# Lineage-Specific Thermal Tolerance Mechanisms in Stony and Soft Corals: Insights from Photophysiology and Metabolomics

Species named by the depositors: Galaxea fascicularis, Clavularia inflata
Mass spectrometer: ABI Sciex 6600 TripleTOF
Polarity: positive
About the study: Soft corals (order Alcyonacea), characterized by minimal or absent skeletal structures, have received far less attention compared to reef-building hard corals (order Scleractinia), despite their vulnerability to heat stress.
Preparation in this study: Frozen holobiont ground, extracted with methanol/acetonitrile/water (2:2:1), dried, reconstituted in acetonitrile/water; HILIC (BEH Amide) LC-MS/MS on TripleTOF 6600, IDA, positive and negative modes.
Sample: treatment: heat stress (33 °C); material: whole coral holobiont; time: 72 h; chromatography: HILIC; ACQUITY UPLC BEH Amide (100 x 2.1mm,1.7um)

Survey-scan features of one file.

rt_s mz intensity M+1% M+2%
328 291.130 6.3e6 - -
328 98.071 6.0e6 - -
328 160.088 4.9e6 - -
328 207.068 3.0e6 - -
328 160.133 2.4e6 - -
328 377.138 2.3e6 - -
328 182.092 1.6e6 - -
328 145.050 1.0e6 - -
328 190.118 1.0e6 - -
328 183.076 2.1e6 - -
328 306.155 2.0e6 - -
328 173.128 1.4e6 - -
328 204.087 9.2e5 - -
329 120.102 2.3e6 - -
329 291.166 1.7e6 - -
329 186.035 1.7e6 - -
329 181.097 1.7e6 - -
329 86.097 9.2e5 - -
330 247.004 9.5e5 - -
330 75.044 8.8e5 - -
330 177.126 8.1e6 - -
330 85.028 6.7e6 - -
330 171.113 3.4e6 - -
330 252.144 1.3e6 - -
330 141.066 1.3e6 - -
330 196.097 1.2e6 - -
330 71.050 1.2e6 - -
330 91.050 1.2e6 - -
330 201.113 1.0e6 - -
330 165.077 9.6e5 - -
331 143.082 7.1e6 - -
331 99.055 5.4e6 - -
331 131.082 4.4e6 - -
331 175.108 3.2e6 - -
331 292.114 3.2e6 - -
331 134.071 2.8e6 - -
331 266.031 1.2e6 - -
331 137.071 9.1e5 - -
331 151.098 9.0e5 - -
331 97.991 8.3e5 - -
